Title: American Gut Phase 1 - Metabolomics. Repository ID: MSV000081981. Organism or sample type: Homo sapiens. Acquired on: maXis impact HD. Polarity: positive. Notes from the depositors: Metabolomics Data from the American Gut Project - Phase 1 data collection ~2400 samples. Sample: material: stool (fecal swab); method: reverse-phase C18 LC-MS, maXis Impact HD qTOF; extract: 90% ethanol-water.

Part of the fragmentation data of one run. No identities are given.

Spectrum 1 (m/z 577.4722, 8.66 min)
peak_mz int
85.0994 3.6
117.0887 9.8
121.1008 3.1
135.1171 2.6
144.1093 4.7
153.1593 3.6
168.0254 3.0
171.1375 2.6
173.1543 3.5
175.1367 3.1
177.1214 4.4
186.7882 5.1
200.1711 7.5
201.8340 2.9
227.0733 5.0
227.1978 17.1
228.2140 3.6
232.9904 2.6
303.2729 3.8
309.8046 2.9
323.3819 2.6
339.2386 3.4
339.2793 5.7
339.3261 100.0
340.3293 22.2
349.1686 3.2
402.2715 3.1
403.2043 2.9
407.3167 2.9
432.3535 2.8
455.3810 3.6
557.4474 3.2
559.5471 4.3
575.3730 5.7
575.4070 8.0
577.4779 4.0

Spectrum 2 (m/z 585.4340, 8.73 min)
peak_mz int
103.0726 3.1
113.0519 2.8
115.0783 3.0
117.0886 8.0
121.1058 4.5
125.1303 3.9
139.1440 3.2
175.0837 3.5
177.1485 3.0
204.9635 3.1
233.1712 4.5
234.1737 3.0
245.9342 3.2
246.9186 3.4
261.1642 3.1
283.2620 6.6
286.9261 2.8
289.9490 4.3
295.1892 3.2
311.2983 3.1
312.3014 3.3
330.9641 3.1
346.3490 3.2
348.2967 2.8
349.2233 3.8
465.4063 6.1
479.3434 3.5
497.0379 3.0
500.8312 3.0
558.0169 5.2
566.3965 3.0
582.4714 3.9
583.4003 13.8
583.4565 4.6
583.8776 3.1
585.4318 100.0

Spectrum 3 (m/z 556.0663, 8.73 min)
peak_mz int
81.0311 19.4
81.0708 8.1
96.0539 7.5
109.1016 4.7
117.0909 29.4
124.0888 25.0
175.1358 18.3
176.1321 7.2
186.1197 7.8
193.1376 7.8
215.1372 14.7
219.1311 7.2
228.1873 7.5
244.1644 6.7
261.1707 6.7
273.1901 7.5
291.0679 6.4
291.1611 5.0
309.2423 5.3
311.2917 12.2
312.2974 5.0
331.2085 6.9
345.0864 9.7
377.3896 8.3
404.6658 4.4
434.3989 6.1
447.2813 5.8
477.1827 6.1
487.3208 6.1
505.8267 8.3
534.4688 6.1
542.3926 5.0
553.4052 100.0
553.7272 4.4
554.2853 8.3
554.4130 31.4

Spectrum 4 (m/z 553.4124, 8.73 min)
peak_mz int
101.0588 3.4
117.0899 11.1
135.1146 2.7
158.1327 4.9
175.1288 2.3
177.1390 4.4
205.1584 2.3
215.1369 3.2
216.9148 3.0
221.1577 6.2
232.0947 3.8
244.1643 5.8
255.1552 2.4
273.1830 3.0
281.2934 4.3
282.2807 5.9
283.2757 3.4
284.1539 4.4
292.2148 4.2
295.2825 3.8
296.2546 7.8
297.2575 3.0
299.2994 3.3
312.3002 2.7
318.2352 3.2
349.2580 2.9
355.1943 2.5
377.2032 2.5
389.2494 2.5
447.2996 3.3
487.3153 2.5
509.3999 2.4
550.6453 4.2
551.4690 3.7
551.5334 6.3
553.4067 100.0

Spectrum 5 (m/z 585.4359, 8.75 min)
peak_mz int
81.0291 5.8
89.0588 6.0
99.0097 8.2
100.0785 5.8
115.0761 4.6
117.0489 6.7
145.0837 6.5
146.1116 6.0
155.8935 7.2
156.0995 6.5
157.1002 9.6
171.1443 8.9
175.1279 6.5
179.1084 8.7
205.1621 6.7
221.1638 5.3
234.1747 5.8
283.2638 6.2
286.1911 6.5
287.2774 5.8
288.9887 5.5
303.9642 6.2
311.2892 5.5
312.2949 5.0
352.1541 5.0
352.9631 5.0
419.8080 6.0
454.9070 5.8
494.1288 7.5
541.0022 6.2
558.0377 14.9
582.3575 5.8
582.4586 6.2
583.3970 13.5
583.4259 14.4
585.4426 100.0

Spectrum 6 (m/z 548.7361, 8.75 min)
peak_mz int
86.0952 7.6
98.9854 9.1
99.0429 8.8
108.0723 10.7
117.0897 100.0
118.0949 13.2
133.0846 7.9
137.1027 6.9
146.1075 12.6
166.1245 11.0
171.1373 7.6
175.1321 78.3
176.1354 10.4
197.9492 12.6
199.1435 7.9
199.1692 65.7
200.1677 8.8
204.1468 8.2
223.1751 9.1
227.1976 56.9
230.0874 7.2
233.1721 11.0
255.2381 7.2
291.2247 8.8
298.3499 11.0
299.3061 9.1
309.2797 12.0
311.1254 13.8
311.2950 19.5
331.7776 9.1
368.2740 9.7
465.2427 7.9
474.8097 8.8
531.4305 7.9
532.4227 7.9
545.3918 12.6

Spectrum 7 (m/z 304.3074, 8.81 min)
peak_mz int
80.0355 81.6
80.0512 63.2
91.0531 100.0
151.0726 78.9
184.9586 97.3
212.2461 52.6

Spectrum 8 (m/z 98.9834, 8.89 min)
peak_mz int
80.9701 13.5
98.9833 100.0

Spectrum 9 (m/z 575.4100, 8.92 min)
peak_mz int
81.0312 12.8
99.0800 20.1
115.0742 15.8
117.0921 87.5
118.0907 11.5
119.0942 7.0
146.1081 9.4
157.1038 14.7
174.8709 9.1
175.1320 100.0
176.1387 6.7
186.1237 23.3
187.1248 17.9
195.1528 12.3
204.1524 9.6
215.1463 50.8
217.1868 7.0
227.1986 11.8
233.1747 45.5
240.8362 8.0
244.1637 7.2
245.1635 8.3
247.2154 8.6
251.0929 8.8
291.2283 9.4
292.2173 8.0
302.2113 13.4
311.3020 15.0
379.2280 9.4
429.2726 8.8
465.3353 8.6
535.3080 7.5
562.3600 7.8
572.0233 9.9
572.3455 8.0
573.3969 30.0

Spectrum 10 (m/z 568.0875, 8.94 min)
peak_mz int
81.0297 10.8
99.0819 6.0
108.0849 16.5
111.1183 6.8
117.0893 100.0
132.0963 6.8
137.1064 16.2
146.1150 14.5
149.1232 8.2
166.1281 8.5
175.1314 35.2
199.2008 6.2
204.1523 23.0
227.1983 13.1
233.1732 36.9
280.1467 9.1
281.2934 9.1
282.2773 41.8
283.2610 6.0
284.2785 6.2
299.2788 6.5
299.3120 15.3
299.9617 6.5
300.3017 6.2
309.2268 6.0
310.3126 25.0
310.8238 6.2
311.2436 6.2
312.2961 7.1
313.1017 8.2
323.9656 8.0
327.3453 6.2
328.3409 8.0
401.2165 6.2
565.5686 42.3
566.5651 12.5

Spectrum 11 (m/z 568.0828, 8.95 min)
peak_mz int
99.0803 15.9
101.0955 8.0
108.0848 19.9
117.0894 100.0
137.1088 4.2
139.9655 4.2
146.1114 24.3
166.1248 4.6
175.1331 63.2
175.9382 4.4
193.1109 6.1
204.1514 10.7
205.1598 6.5
212.0313 5.2
227.2000 10.0
233.1717 22.6
234.1808 6.3
255.2263 4.0
281.2934 4.0
282.2790 25.9
283.2784 5.2
284.2767 4.4
291.2168 17.4
292.2323 8.0
309.2212 4.0
310.3092 21.5
311.3049 7.3
312.2900 5.2
405.2665 4.6
445.0306 4.2
523.3754 4.4
525.3494 5.0
565.3943 6.3
565.5721 20.5
565.8804 6.3
566.5637 14.9

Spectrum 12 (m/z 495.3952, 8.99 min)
peak_mz int
87.0456 2.6
98.9833 100.0
99.0953 3.0
104.0328 2.6
114.1272 3.7
117.0922 2.6
133.0754 2.9
146.1103 4.0
171.0115 2.5
184.8844 3.0
190.8993 3.8
267.1681 17.5
268.1725 3.2
284.8123 2.1
311.3013 3.8
423.3246 2.8
435.1513 2.8
435.3628 32.1
436.3590 8.7
453.3304 4.2
457.3425 7.7
492.4519 2.4
493.3748 2.8

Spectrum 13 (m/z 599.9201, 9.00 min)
peak_mz int
87.0458 19.0
89.0553 16.5
117.0865 20.5
124.0814 8.6
125.1309 10.7
164.1119 9.2
166.0915 11.3
167.1031 11.6
168.0747 15.0
175.1328 12.8
184.1729 13.1
211.2101 9.2
227.2007 100.0
255.2272 72.2
256.2351 8.6
257.1928 10.1
324.6843 8.9
344.9875 11.9
360.7521 8.3
411.2638 11.0
551.2546 8.6
588.4328 10.4
596.0471 9.8
596.4125 8.9
596.8823 18.0
597.4437 32.1
597.5853 11.3
597.9515 15.9
599.9203 52.9

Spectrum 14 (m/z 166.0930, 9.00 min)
peak_mz int
123.0945 5.7
124.0569 2.8
124.0854 82.9
125.0840 8.7
137.0906 1.8
147.0896 2.3
149.0721 2.3
166.0968 100.0

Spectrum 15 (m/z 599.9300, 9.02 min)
peak_mz int
87.0424 100.0
101.0554 20.9
145.9266 27.6
179.0004 22.9
186.1227 26.7
215.1454 21.9
227.1975 85.7
228.2017 26.7
233.1703 37.1
255.2318 93.3
267.1811 32.4
267.9477 28.6
310.1972 21.9
310.3073 28.6
315.1437 22.9
333.1876 22.9
338.8466 23.8
394.2302 33.3
463.8411 24.8
481.2534 21.9
487.3076 24.8
515.2329 35.2
553.0740 20.9
583.4108 20.9
596.5896 37.1
597.4429 24.8
599.9255 74.3

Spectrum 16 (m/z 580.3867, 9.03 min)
peak_mz int
117.0881 10.3
146.0541 3.4
157.1009 4.8
157.1206 4.8
175.1383 3.3
227.1992 18.3
233.1751 5.3
255.1417 4.1
255.2303 12.4
267.1710 3.8
282.2790 9.7
283.2801 7.2
286.8091 3.4
313.1798 3.6
324.2999 6.4
331.2083 5.2
342.7217 3.4
369.7579 3.1
438.2788 3.4
485.2999 3.5
501.2655 3.5
544.5303 3.6
562.5060 4.6
576.7944 3.3
577.4097 4.1
577.4828 3.4
577.8854 3.2
578.3628 6.3
578.5198 4.3
580.3914 100.0

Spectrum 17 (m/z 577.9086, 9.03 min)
peak_mz int
98.9818 29.2
101.0723 23.1
117.0887 59.2
122.0943 19.0
157.1024 19.7
161.1390 20.4
175.1317 43.5
177.1176 21.8
186.1233 74.2
211.2035 21.1
215.1483 39.5
226.9809 19.0
227.1952 59.9
228.2073 25.9
244.1616 34.7
254.1839 23.1
255.2257 50.3
268.1816 22.4
273.1848 21.8
280.2636 23.8
282.2763 100.0
297.2918 33.3
299.2988 28.6
308.2861 19.0
311.2916 20.4
324.2985 27.9
360.7544 19.0
385.2210 21.8
563.3815 18.4
575.3182 22.4
575.3837 66.7
576.3777 47.6
577.9038 21.1

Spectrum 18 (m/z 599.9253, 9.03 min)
peak_mz int
87.0427 14.0
89.0607 18.1
90.0543 15.2
117.0896 15.2
133.0847 15.2
162.9024 13.5
165.1069 17.0
166.0985 49.1
168.0749 26.3
168.0957 12.9
175.1278 12.9
199.1647 51.5
215.1447 13.5
226.2216 24.0
227.0718 14.0
227.1952 26.3
228.2010 19.9
228.2248 15.8
233.1703 29.8
244.1129 16.4
255.2281 19.3
279.1744 24.6
283.2526 25.7
293.2001 12.9
301.1010 26.9
302.2032 18.7
305.8826 22.2
358.0736 14.0
543.5124 12.9
544.3408 17.5
591.8965 15.8
597.4068 15.8
599.9192 100.0

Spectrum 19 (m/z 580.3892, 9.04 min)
peak_mz int
81.0304 4.0
98.9831 2.3
101.0573 2.1
117.0913 4.9
123.1191 4.0
157.1053 2.1
186.1299 2.6
227.1973 8.9
238.0811 3.0
255.2297 7.1
256.2352 2.3
257.1699 2.3
282.2764 8.1
283.2623 3.0
323.3000 2.5
324.2932 5.6
377.2203 2.6
435.3676 3.2
436.3587 4.4
523.4192 2.8
563.5706 2.5
577.9229 2.2
578.4034 4.2
580.3894 100.0

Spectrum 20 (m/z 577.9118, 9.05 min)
peak_mz int
81.0304 49.6
87.0375 54.0
98.9826 70.8
101.0968 26.5
115.0731 23.9
117.0932 36.3
175.1343 78.8
176.1351 24.8
186.1236 45.1
187.1300 22.1
211.2087 24.8
215.1557 28.3
227.2000 100.0
228.1984 62.8
233.0383 24.8
233.1710 46.9
251.2441 22.1
253.0439 28.3
255.2300 54.0
256.2312 22.1
282.2500 30.1
282.2754 40.7
283.2795 25.7
295.2372 24.8
323.3058 24.8
352.1952 24.8
366.1478 24.8
481.1252 26.5
509.1967 29.2
514.8476 26.5
521.3635 23.9
528.8547 28.3
575.3231 22.1
575.3892 96.5
576.3756 44.2
577.9073 54.9

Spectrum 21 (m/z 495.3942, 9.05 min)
peak_mz int
85.0949 3.0
98.9836 100.0
107.0708 6.3
116.9910 3.5
188.0975 3.3
226.2122 2.5
260.8344 2.7
267.1363 6.6
267.1743 19.1
268.1619 3.9
284.8151 5.2
371.3077 3.1
434.0053 2.7
434.3824 3.6
435.3666 34.8
436.1501 3.1
436.3686 5.0
457.3441 12.1
475.1276 4.7
475.3812 2.5
492.5214 3.6
493.2230 5.0
493.2803 2.7
493.5438 7.4

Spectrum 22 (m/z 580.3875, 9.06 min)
peak_mz int
98.9685 2.2
98.9829 6.3
144.0723 2.0
146.0941 2.3
186.0770 2.1
215.1316 3.1
227.1985 2.3
229.1368 2.4
255.2298 9.8
267.1769 2.3
280.2698 2.6
282.2781 11.6
283.2629 3.9
283.2856 4.2
310.3104 6.5
323.3177 3.0
324.2916 5.4
341.3044 2.4
478.3334 2.4
524.3322 2.0
541.3636 2.3
563.4911 2.0
577.3949 5.0
577.4566 2.7
577.8433 2.5
577.9246 3.7
578.4044 5.0
578.4984 2.0
580.3892 100.0

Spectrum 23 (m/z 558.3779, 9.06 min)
peak_mz int
82.0716 5.7
98.9826 6.5
101.0565 5.2
123.0899 4.9
124.0667 5.7
124.0868 100.0
125.0764 18.7
126.0306 8.3
126.0721 20.5
139.1068 6.2
157.1211 7.3
176.0596 5.4
190.8967 7.5
191.0683 8.3
221.1379 6.5
222.0373 6.2
227.1970 5.4
243.1113 5.7
255.2322 8.3
262.2531 6.0
273.1968 7.0
286.0496 4.1
296.1718 6.5
312.2994 6.0
334.1058 4.9
372.1072 6.0
387.3083 4.9
428.3188 5.4
457.3935 10.9
479.3244 6.2
515.3167 6.0
516.3384 7.3
539.2621 5.7
555.8772 4.9
556.4147 6.7
558.3781 43.5

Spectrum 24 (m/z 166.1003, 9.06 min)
peak_mz int
83.0586 7.4
84.0424 5.6
120.0787 3.1
124.0865 100.0
125.0690 6.5
138.0983 3.1
148.0853 5.0
148.1022 4.3
149.0870 10.2

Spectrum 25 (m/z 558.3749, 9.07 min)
peak_mz int
122.0677 2.9
123.0952 10.6
124.0849 57.6
125.0710 5.0
125.0922 2.8
126.0659 10.3
199.1683 3.7
200.9208 2.6
203.1324 2.5
209.1875 2.7
224.2417 4.1
228.0655 2.9
228.1982 4.4
246.1295 3.3
255.2337 9.2
265.1632 3.4
270.8347 2.5
280.2416 3.1
283.2657 3.2
286.1273 2.8
311.2844 4.8
313.2927 2.5
323.2414 3.1
387.2324 2.7
391.2013 2.6
425.1748 2.8
503.3222 3.7
504.3177 2.8
537.2541 3.5
539.3123 3.1
555.3677 3.5
555.4243 7.0
556.3640 5.2
556.4239 4.5
556.5209 3.1
558.3734 100.0

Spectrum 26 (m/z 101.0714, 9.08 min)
peak_mz int
81.9525 4.5
101.0695 100.0

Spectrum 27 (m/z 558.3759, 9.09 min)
peak_mz int
98.9841 6.0
117.0878 3.4
123.0912 10.8
124.0857 76.6
125.0701 3.4
126.0663 7.6
157.1180 6.2
227.1991 10.5
237.1864 2.8
255.2192 3.4
256.2332 3.4
259.0942 2.8
261.0681 3.4
315.1249 3.9
389.3500 3.1
396.0410 3.5
445.2466 3.1
448.2696 3.4
516.3492 3.2
539.3173 3.2
541.4247 2.9
555.8935 4.2
556.4222 5.9
556.5468 5.6
556.8638 4.2
558.3725 100.0

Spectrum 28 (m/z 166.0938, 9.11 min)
peak_mz int
83.0595 1.7
84.0423 2.0
122.0933 2.1
124.0860 54.3
125.0730 4.7
135.0900 2.2
148.0868 1.9
149.0990 1.8
150.0702 2.3
166.0966 100.0

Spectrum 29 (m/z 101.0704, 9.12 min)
peak_mz int
100.0760 26.6
100.1014 3.3
101.0701 100.0

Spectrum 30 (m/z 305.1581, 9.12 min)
peak_mz int
80.0498 5.0
85.1006 4.8
187.1368 4.6
212.2356 3.9
221.0784 5.2
249.1330 5.9
256.9043 7.9
276.0694 4.1
292.7940 11.1
303.1375 10.9
303.3151 4.6
305.1558 100.0

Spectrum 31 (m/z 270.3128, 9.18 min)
peak_mz int
99.1153 5.9
113.0936 8.4
183.0908 5.3
211.0436 7.0
230.1371 5.0
242.2383 8.1
251.2226 8.7
270.3147 100.0

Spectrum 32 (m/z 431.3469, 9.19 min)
peak_mz int
80.9692 3.1
81.0683 3.4
98.9822 100.0
113.1333 3.2
116.9946 3.1
125.1236 2.3
135.0706 2.1
151.0733 3.5
157.1356 4.0
162.0607 2.3
165.0910 5.7
167.0694 17.0
168.0733 4.5
169.0687 2.7
185.0972 2.1
208.1267 2.5
263.1575 3.1
267.1698 9.1
402.3079 2.4
416.2438 2.1
429.2787 4.0
429.3810 4.4
431.3508 34.1

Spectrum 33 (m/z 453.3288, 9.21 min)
peak_mz int
98.9866 20.4
187.0356 100.0
188.0328 13.3
190.0200 9.2
237.0698 12.8
253.1297 9.2
267.1656 19.4
272.0528 10.7
435.3554 12.2

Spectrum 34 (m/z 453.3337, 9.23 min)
peak_mz int
98.9838 50.4
116.9937 5.8
184.8926 5.8
184.9508 8.9
187.0349 55.4
205.0469 18.5
210.0951 6.8
267.1741 18.8
331.1906 7.4
421.1927 8.3
433.3640 5.2
435.3581 12.6
451.3771 10.2
453.3312 100.0

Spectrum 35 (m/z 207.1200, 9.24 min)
peak_mz int
104.0447 7.1
124.0852 17.2
125.0908 8.6
137.0778 4.9
148.0862 26.1
149.0696 6.8
150.0599 7.4
165.0857 8.3
165.1116 100.0
166.1105 6.4
167.0983 5.2
207.1200 86.5

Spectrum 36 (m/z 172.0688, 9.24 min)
peak_mz int
130.0608 100.0
131.0452 5.8
131.0645 9.0
172.0719 29.3

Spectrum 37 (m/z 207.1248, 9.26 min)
peak_mz int
83.0608 13.7
124.0846 10.5
125.0664 8.3
125.0824 9.6
138.0973 8.6
148.0832 30.3
149.0900 9.3
150.0658 17.6
160.0644 5.4
164.0798 9.3
165.1114 57.8
166.0982 7.3
174.9096 8.9
207.1211 100.0

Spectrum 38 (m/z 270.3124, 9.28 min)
peak_mz int
87.0412 11.0
156.0554 6.6
201.1146 12.2
230.1326 6.3
254.2586 5.3
270.3133 100.0

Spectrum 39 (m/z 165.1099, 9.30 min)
peak_mz int
83.0588 7.8
84.0333 5.1
122.0852 6.9
123.0647 6.7
123.0898 5.1
124.0849 100.0
125.0792 7.8
148.0812 4.4
165.1129 60.4

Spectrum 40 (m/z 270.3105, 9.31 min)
peak_mz int
85.1040 9.2
113.1302 6.4
116.0616 6.4
149.0736 5.3
156.0151 6.4
194.0700 8.2
196.1697 7.3
211.0996 4.3
227.1105 5.3
230.1083 5.0
230.1437 6.2
241.0743 6.0
254.2131 4.3
270.3139 100.0
